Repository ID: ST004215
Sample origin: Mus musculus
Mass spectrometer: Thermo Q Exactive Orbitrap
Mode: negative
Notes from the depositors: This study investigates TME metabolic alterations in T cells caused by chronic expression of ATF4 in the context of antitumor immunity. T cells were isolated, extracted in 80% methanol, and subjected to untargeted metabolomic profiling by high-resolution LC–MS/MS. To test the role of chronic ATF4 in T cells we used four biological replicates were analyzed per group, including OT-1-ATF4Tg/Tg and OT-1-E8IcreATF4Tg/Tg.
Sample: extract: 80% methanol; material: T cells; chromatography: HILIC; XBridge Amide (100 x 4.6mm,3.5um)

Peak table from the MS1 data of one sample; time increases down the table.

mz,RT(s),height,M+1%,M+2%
187.0512,1101,1.7e4,-,-
184.0614,1101,1.7e4,-,-
89.0472,1102,1.4e5,-,-
89.2013,1102,2.3e4,-,-
138.0305,1102,2.0e4,-,-
72.9932,1104,2.7e4,-,-
85.0662,1104,1.7e4,-,-
130.0511,1106,2.9e5,-,-
89.0333,1106,7.4e4,-,-
132.0302,1106,1.7e4,-,-
124.0514,1108,1.9e4,-,-
99.0087,1109,3.1e4,-,-
265.0747,1109,1.7e4,-,-
77.0156,1111,3.2e4,-,-
132.8678,1111,2.0e4,-,-
157.0056,1111,1.7e4,-,-
155.0462,1113,4.1e4,-,-
171.1390,1113,1.7e4,-,-
130.0823,1115,1.4e5,-,-
131.0843,1115,6.0e4,-,-
116.0675,1115,5.4e4,-,-
156.9977,1115,5.3e4,-,-
142.9751,1115,3.8e4,-,-
127.0012,1115,3.6e4,-,-
118.8981,1115,2.4e4,-,-
89.1126,1116,2.7e5,-,-
88.9361,1116,2.2e5,-,-
130.2428,1116,1.1e5,-,-
129.9309,1116,9.2e4,-,-
116.2028,1116,4.7e4,-,-
119.0305,1116,3.7e4,-,-
135.0122,1116,3.3e4,-,-
116.1050,1116,2.3e4,-,-
128.9016,1116,1.9e4,-,-
127.8830,1116,1.7e4,-,-
129.0607,1118,2.5e4,-,-
120.0382,1120,2.1e5,-,-
130.1267,1120,5.8e4,-,-
116.0681,1120,5.0e4,-,-
173.9575,1120,2.1e4,-,-
176.8433,1122,2.2e4,-,-
131.0763,1125,2.7e4,-,-
199.0975,1125,1.9e4,-,-
89.0154,1127,6.2e4,-,-
135.0662,1127,1.8e4,-,-
60.0179,1129,3.9e4,-,-
92.0256,1129,1.9e4,-,-
116.1058,1130,2.3e4,-,-
151.0235,1130,2.0e4,-,-
120.0383,1132,2.1e5,-,-
130.0707,1132,3.7e4,-,-
128.0304,1132,2.2e4,-,-
232.0824,1132,2.0e4,-,-
297.2435,1132,1.8e4,-,-
141.0124,1132,1.7e4,-,-
89.0342,1134,6.2e4,-,-
130.0990,1134,1.8e4,-,-
89.0024,1136,1.4e5,-,-
127.0012,1136,4.1e4,-,-
129.0605,1136,2.9e4,-,-
161.0357,1136,1.7e4,-,-
130.0939,1137,5.8e4,-,-
131.0768,1137,1.8e4,-,-
145.0870,1139,3.9e4,-,-
129.0508,1139,3.0e4,-,-
130.1049,1139,2.5e4,-,-
89.0220,1141,2.8e5,-,-
89.0017,1141,1.3e5,-,-
140.0717,1143,2.0e4,-,-
127.9965,1143,1.7e4,-,-
130.0823,1144,1.3e5,-,-
130.0924,1144,1.3e5,-,-
131.0842,1144,4.9e4,-,-
130.0961,1146,3.3e4,-,-
129.0605,1146,2.8e4,-,-
293.0284,1146,1.8e4,-,-
89.1126,1150,2.8e5,-,-
127.0149,1150,4.3e4,-,-
147.0200,1150,1.8e4,-,-
119.0697,1150,1.7e4,-,-
89.0469,1151,1.5e5,-,-
130.2429,1151,1.0e5,-,-
131.0841,1151,5.0e4,-,-
127.0012,1151,3.3e4,-,-
77.0156,1151,2.7e4,-,-
170.0459,1151,1.8e4,-,-
207.0509,1151,1.8e4,-,-
119.0305,1157,4.1e4,-,-
60.0192,1157,3.9e4,-,-
248.9731,1158,6.3e4,-,-
210.9315,1158,6.1e4,-,-
154.0873,1158,2.8e4,-,-
131.0665,1158,2.6e4,-,-
136.0073,1158,2.4e4,-,-
112.0234,1158,1.9e4,-,-
129.0507,1162,3.4e4,-,-
173.1012,1162,2.3e4,-,-
131.0349,1164,2.0e5,-,-
88.9364,1164,1.7e5,-,-
89.0014,1164,1.2e5,-,-
132.8678,1164,6.9e4,-,-
134.8651,1164,4.6e4,-,-
88.8490,1164,3.0e4,-,-
129.2096,1164,2.8e4,-,-
136.8629,1164,2.3e4,-,-
118.0591,1164,1.9e4,-,-
241.1807,1164,1.7e4,-,-
89.1129,1165,2.5e5,-,-
88.9374,1165,1.1e5,-,-
94.0299,1165,2.3e4,-,-
82.0300,1165,2.0e4,-,-
232.9245,1165,1.7e4,-,-
118.9998,1167,1.8e4,-,-
206.0821,1167,1.7e4,-,-
89.0435,1169,2.4e4,-,-
89.0149,1171,6.9e4,-,-
131.0841,1171,5.4e4,-,-
159.1026,1171,3.7e4,-,-
173.0045,1171,2.1e4,-,-
89.0471,1172,1.4e5,-,-
130.0824,1172,1.2e5,-,-
116.0676,1172,5.1e4,-,-
158.9117,1172,4.9e4,-,-
157.0506,1172,4.8e4,-,-
130.1049,1172,2.8e4,-,-
130.0712,1172,2.6e4,-,-
173.1183,1172,2.3e4,-,-
178.8431,1172,2.1e4,-,-
90.0189,1172,2.0e4,-,-
174.9542,1172,1.9e4,-,-
175.0724,1172,1.7e4,-,-
130.1274,1174,4.6e4,-,-
130.0958,1174,2.9e4,-,-
136.0403,1181,3.3e5,-,-
131.0349,1181,2.1e5,-,-
172.9579,1181,1.6e5,-,-
232.9789,1181,6.6e4,-,-
131.0841,1181,5.5e4,-,-
156.9976,1181,5.1e4,-,-
129.0605,1181,3.9e4,-,-
131.0764,1181,3.1e4,-,-
115.9402,1181,2.1e4,-,-
134.0538,1181,1.8e4,-,-
180.0415,1181,1.7e4,-,-
74.0248,1183,3.7e5,-,-
89.1126,1183,2.3e5,-,-
130.2427,1183,6.9e4,-,-
133.0755,1183,2.9e4,-,-
89.0341,1185,8.0e4,-,-
187.0419,1185,2.7e4,-,-
94.9719,1185,2.6e4,-,-
91.0555,1185,2.0e4,-,-
116.1053,1186,1.9e4,-,-
119.0699,1186,1.8e4,-,-
208.9345,1188,1.4e5,-,-
127.0013,1188,3.3e4,-,-
129.0307,1190,1.9e4,-,-
184.0381,1190,1.9e4,-,-
91.0287,1192,2.2e5,-,-
130.0832,1192,1.1e5,-,-
141.0305,1192,3.8e4,-,-
131.0763,1192,2.7e4,-,-
130.0707,1192,2.7e4,-,-
213.1494,1192,1.9e4,-,-
89.0018,1193,1.4e5,-,-
160.9114,1193,4.3e4,-,-
130.0465,1193,4.0e4,-,-
129.0604,1193,3.5e4,-,-
158.9947,1193,2.8e4,-,-
89.0154,1195,7.5e4,-,-
116.0677,1195,4.6e4,-,-
286.9118,1195,1.9e4,-,-
89.0343,1197,7.5e4,-,-
129.0506,1197,3.9e4,-,-
131.0660,1197,2.9e4,-,-
141.0556,1197,2.1e4,-,-
141.0226,1199,2.4e4,-,-
130.0831,1202,1.1e5,-,-
117.0557,1204,3.7e5,-,-
88.9359,1204,2.0e5,-,-
100.0039,1204,7.7e4,-,-
83.0253,1204,7.2e4,-,-
60.0199,1204,2.4e4,-,-
130.2431,1206,8.5e4,-,-
129.9331,1206,4.7e4,-,-
116.2029,1206,3.9e4,-,-
129.2096,1206,3.6e4,-,-
130.1281,1206,3.5e4,-,-
115.9407,1206,1.9e4,-,-
135.0663,1206,1.8e4,-,-
237.0612,1206,1.8e4,-,-
132.0666,1206,1.7e4,-,-
129.0952,1206,1.7e4,-,-
94.0298,1207,2.3e4,-,-
118.8998,1207,2.3e4,-,-
69.0095,1207,1.9e4,-,-
293.0283,1207,1.8e4,-,-
88.9361,1209,1.4e5,-,-
119.1712,1209,4.7e4,-,-
119.0305,1209,4.7e4,-,-
88.8489,1209,3.8e4,-,-
103.0149,1209,3.2e4,-,-
111.0087,1211,1.7e5,-,-
131.0349,1211,1.7e5,-,-
130.0827,1211,6.8e4,-,-
88.0123,1211,2.9e4,-,-
149.0470,1211,1.9e4,-,-
191.0256,1213,4.2e4,-,-
129.0609,1213,3.7e4,-,-
89.0465,1214,9.2e4,-,-
89.0149,1214,6.0e4,-,-
89.0325,1216,5.3e4,-,-
141.0111,1216,2.6e4,-,-
207.0509,1216,1.8e4,-,-
173.0091,1218,3.7e5,7,-
89.0276,1218,2.3e5,9,-
187.0014,1218,7.2e4,-,-
202.0259,1218,6.5e4,16,-
103.0035,1218,3.5e4,-,-
127.9966,1218,1.8e4,-,-
170.9022,1218,1.8e4,-,-
98.9667,1220,2.6e5,-,-
129.0194,1220,1.9e5,-,-
194.9465,1220,1.5e5,-,-
89.0023,1220,1.3e5,-,-
134.8946,1220,9.2e4,-,-
112.0404,1220,9.2e4,-,-
178.9728,1220,6.9e4,-,-
190.0179,1220,6.6e4,-,-
78.9593,1220,6.1e4,-,-
130.0832,1220,5.6e4,-,-
174.9469,1220,3.7e4,-,-
176.9357,1220,3.5e4,-,-
299.0025,1220,2.2e4,-,-
145.0142,1220,1.9e4,-,-
89.0218,1222,2.2e5,-,-
217.0029,1222,1.9e5,10,-
129.0508,1222,3.4e4,-,-
238.9811,1222,2.2e4,-,-
128.0304,1222,1.9e4,-,-
89.0341,1223,5.3e4,-,-
174.9924,1223,3.6e4,-,-
98.9718,1223,3.2e4,-,-
176.9493,1223,2.4e4,-,-
119.0309,1225,4.9e4,-,-
174.9537,1225,2.3e4,-,-
128.9031,1225,1.7e4,-,-
130.9141,1227,2.0e4,-,-
88.9364,1229,1.7e5,-,-
130.0510,1229,1.5e5,-,-
89.0014,1230,9.6e4,-,-
89.0153,1234,6.6e4,-,-
119.0307,1234,4.9e4,-,-
89.0349,1239,4.8e4,-,-
89.0154,1239,4.5e4,-,-
131.0659,1239,3.0e4,-,-
88.8491,1239,1.8e4,-,-
119.0009,1241,1.7e4,-,-
131.0907,1245,4.0e5,-,-
131.0764,1247,3.1e4,-,-
116.0759,1247,2.4e4,-,-
117.0557,1248,3.1e5,-,-
89.0476,1248,9.6e4,-,-
118.8980,1250,3.3e4,-,-
128.9012,1250,2.5e4,-,-
131.0841,1250,2.3e4,-,-
119.0306,1252,5.6e4,-,-
131.0601,1252,3.3e4,-,-
89.0342,1254,3.8e4,-,-
103.0400,1259,3.8e5,-,-
89.0018,1259,9.2e4,-,-
88.9368,1259,7.3e4,-,-
129.9331,1261,1.8e4,-,-
88.9374,1263,8.9e4,-,-
131.0661,1263,2.9e4,-,-
118.8999,1263,2.4e4,-,-
119.0708,1263,2.0e4,-,-
103.0399,1265,3.3e5,-,-
89.0217,1265,1.9e5,-,-
141.0112,1265,1.8e4,-,-
89.0151,1266,5.4e4,-,-
119.0306,1266,5.3e4,-,-
158.9948,1268,1.9e4,-,-
131.0670,1270,2.7e4,-,-
89.0337,1272,5.6e4,-,-
130.0833,1272,4.1e4,-,-
89.0023,1275,8.4e4,-,-
89.0469,1281,7.2e4,-,-
129.0606,1281,3.3e4,-,-
131.0763,1281,2.7e4,-,-
119.0310,1286,6.0e4,-,-
129.0508,1286,3.6e4,-,-
89.0472,1290,7.9e4,-,-
60.0166,1290,2.6e4,-,-
130.0940,1290,2.0e4,-,-
130.1273,1290,1.8e4,-,-
117.0557,1294,2.9e5,-,-
130.0822,1294,4.1e4,-,-
130.0831,1294,3.2e4,-,-
89.0344,1295,5.0e4,-,-
127.0012,1295,2.3e4,-,-
89.1125,1297,1.3e5,-,-
129.0512,1297,3.3e4,-,-
129.0194,1299,7.7e4,-,-
119.0305,1299,6.7e4,-,-
130.0510,1301,1.2e5,-,-
129.0507,1301,3.4e4,-,-
223.0197,1301,2.5e4,-,-
131.0349,1303,1.1e5,-,-
141.0112,1303,1.9e4,-,-
88.9370,1304,6.5e4,-,-
145.0508,1308,6.1e4,-,-
129.0605,1308,3.2e4,-,-
116.0758,1308,1.7e4,-,-
89.0470,1313,7.0e4,-,-
119.1711,1313,4.8e4,-,-
89.1128,1315,1.1e5,-,-
88.9360,1315,9.8e4,-,-
89.0340,1315,3.3e4,-,-
103.0399,1321,3.0e5,-,-
89.0153,1321,4.8e4,-,-
89.0342,1322,3.3e4,-,-
89.0470,1324,6.2e4,-,-
89.0017,1328,5.9e4,-,-
131.0665,1328,2.6e4,-,-
98.9667,1330,2.3e5,-,-
129.0194,1330,8.5e4,-,-
145.0508,1330,6.0e4,-,-
130.0824,1330,3.1e4,-,-
129.0518,1332,2.8e4,-,-
131.0673,1332,2.3e4,-,-
129.0608,1335,3.1e4,-,-
103.0400,1337,2.7e5,-,-
130.2430,1337,2.7e4,-,-
89.1128,1339,1.2e5,-,-
88.9360,1339,8.7e4,-,-
131.2288,1339,1.8e4,-,-
130.0510,1341,1.0e5,-,-
127.0013,1341,1.9e4,-,-
89.0341,1343,4.3e4,-,-
119.0201,1343,1.7e4,-,-
119.0707,1344,2.6e4,-,-
131.0349,1346,1.1e5,-,-
119.0306,1348,7.4e4,-,-
130.0824,1348,3.4e4,-,-
129.0506,1348,3.1e4,-,-
89.0471,1352,5.8e4,-,-
89.0154,1353,3.5e4,-,-
119.0505,1353,1.8e4,-,-
98.9667,1355,2.1e5,-,-
145.0509,1355,4.6e4,-,-
118.9993,1355,2.9e4,-,-
115.0400,1361,3.8e5,-,-
119.0312,1361,7.1e4,-,-
119.0493,1368,1.9e4,-,-
130.0510,1370,9.3e4,-,-
145.0508,1370,4.5e4,-,-
131.0764,1370,2.0e4,-,-
158.9948,1372,2.0e4,-,-
98.9667,1374,2.3e5,-,-
131.0349,1374,8.7e4,-,-
129.0508,1376,2.5e4,-,-
131.0673,1376,1.9e4,-,-
129.0603,1377,2.7e4,-,-
119.0707,1377,2.6e4,-,-
60.0192,1377,1.7e4,-,-
130.0510,1379,8.4e4,-,-
89.0024,1379,5.1e4,-,-
98.9667,1381,2.5e5,-,-
131.0349,1381,7.9e4,-,-
89.0345,1385,2.8e4,-,-
130.0905,1387,4.7e4,-,-
118.8980,1387,4.7e4,-,-
89.0154,1387,2.7e4,-,-
130.0936,1387,2.1e4,-,-
115.0402,1389,3.4e5,-,-
130.0510,1389,8.1e4,-,-
145.0507,1389,3.6e4,-,-
129.0607,1390,2.5e4,-,-
89.0215,1392,9.8e4,-,-
89.0474,1392,4.9e4,-,-
119.0695,1392,3.2e4,-,-
115.0400,1394,3.5e5,-,-
131.0349,1394,8.1e4,-,-
88.9361,1394,6.8e4,-,-
92.0346,1396,2.3e5,-,-
119.0308,1396,8.3e4,-,-
60.0185,1396,3.3e4,-,-
89.0152,1398,2.4e4,-,-
89.0479,1405,3.5e4,-,-
291.0270,1405,3.3e4,-,-
119.0006,1405,3.2e4,-,-
75.0089,1407,3.0e5,-,-
89.0221,1407,1.0e5,-,-
130.0510,1407,7.4e4,-,-
88.9373,1407,5.5e4,-,-
130.0831,1407,2.8e4,-,-
87.0090,1409,3.8e5,-,-
130.0821,1409,2.5e4,-,-
89.0468,1411,4.2e4,-,-
